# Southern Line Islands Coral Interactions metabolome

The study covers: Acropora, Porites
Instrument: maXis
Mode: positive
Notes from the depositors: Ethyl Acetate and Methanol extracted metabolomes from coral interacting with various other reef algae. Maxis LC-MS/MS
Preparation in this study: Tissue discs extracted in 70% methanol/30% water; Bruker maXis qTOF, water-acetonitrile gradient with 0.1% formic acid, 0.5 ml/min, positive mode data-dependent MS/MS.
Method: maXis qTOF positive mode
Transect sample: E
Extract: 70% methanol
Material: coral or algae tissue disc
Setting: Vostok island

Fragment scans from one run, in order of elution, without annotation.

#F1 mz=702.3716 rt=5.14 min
135.0523=355  150.8768=411  180.1041=387  204.1067=331  223.0706=323  261.0344=363  262.2508=1000  280.2650=323
438.1898=306  438.2128=323  456.5362=306  504.2614=363  512.2471=363  513.7573=314  549.5861=298  569.7240=323
572.7067=363  659.3409=403

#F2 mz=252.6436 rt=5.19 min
51.0350=515  107.0858=670  113.9897=1000  119.0898=583  124.0115=515  131.0803=670  133.0978=447  151.0479=456
153.0752=505  161.0770=447  180.0693=543  184.1248=456  186.1370=592  187.1485=708  189.0785=485  194.0900=485
208.1156=534  233.1536=583

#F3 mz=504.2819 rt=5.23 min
107.0617=898  234.1615=959  281.2748=1000  284.9082=714  337.6509=939  388.6809=796  388.7672=837  394.0477=918
408.8422=735  416.8454=796  437.0452=776  440.2968=796  446.9160=755  470.5048=816  471.3038=898  473.1160=816
477.2334=898  481.8098=755

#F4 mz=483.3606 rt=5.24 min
116.9598=240  155.1358=262  159.1114=257  229.1698=397  231.0569=229  265.1916=296  278.1656=397  278.1955=240
279.0660=229  283.2075=229  319.2355=586  319.2596=268  337.2509=235  381.8287=285  399.2723=262  404.8196=279
412.0843=274  412.2875=1000

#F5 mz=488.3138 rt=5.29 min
131.0894=842  223.0972=737  226.0920=649  226.8917=755  245.1338=702  255.1087=755  257.1154=860  285.2108=1000
301.0381=877  322.1862=614  332.9496=719  341.1345=597  342.8608=772  350.8751=895  359.4232=755  370.8825=702
374.8218=614  450.8718=895

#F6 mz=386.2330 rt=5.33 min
116.0575=191  133.0082=185  150.0880=254  183.0716=734  201.0759=1000  203.1663=266  219.0866=844  220.0957=330
232.9244=225  237.1040=509  246.0164=341  252.9230=289  253.1351=301  303.1413=202  325.1977=173  363.2102=214
366.1826=197  375.0645=202

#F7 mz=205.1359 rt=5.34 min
93.0042=401  106.0345=312  113.9636=255  115.9653=325  117.9002=242  122.0928=255  123.0800=261  123.9804=280
135.0799=261  138.9660=325  139.0763=344  154.0099=274  164.9650=248  171.0715=357  174.9908=471  183.0678=726
188.0753=280  201.0782=1000

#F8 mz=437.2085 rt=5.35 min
123.0381=614  183.0648=547  193.0207=600  219.0900=827  224.9053=520  269.9515=547  275.9328=547  282.1300=667
287.0625=560  303.1212=1000  315.1194=667  328.1295=774  332.9313=693  333.9199=533  361.8648=533  419.0142=574
435.2498=533  435.2827=574

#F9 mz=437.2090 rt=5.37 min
157.0657=453  164.9243=632  219.0667=600  230.0236=674  232.8730=463  252.9296=495  258.9924=547  266.8996=484
276.9391=579  294.3623=611  303.1165=1000  308.2012=589  316.8959=453  322.0543=516  326.8764=579  338.8960=547
340.9840=558  352.8092=526

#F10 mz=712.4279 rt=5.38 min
163.0738=127  233.9007=103  259.2398=127  294.2802=209  298.1891=116  432.8326=165  437.1934=1000  437.2580=111
438.1980=176  477.2514=111  483.6690=165  506.7839=103  518.8179=121  524.5915=124  554.7307=98  563.3237=127
594.0941=98  709.3383=98

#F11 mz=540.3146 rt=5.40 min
96.0813=404  117.0908=421  149.1314=342  150.9649=360  155.1087=395  220.2112=351  261.0337=377  262.2537=1000
302.8679=377  338.8851=395  365.9926=368  370.9403=509  419.1004=368  437.1981=825  445.2646=412  446.8662=351
451.4895=430  538.3431=421

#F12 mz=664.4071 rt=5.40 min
272.1244=105  313.1126=125  328.0867=130  349.1885=105  371.0706=110  397.8345=100  400.9171=115  433.2592=95
437.1934=1000  438.1956=230  455.1551=90  457.1871=90  463.8374=132  476.3997=115  492.7946=132  542.5398=130
551.3279=90  622.4011=93
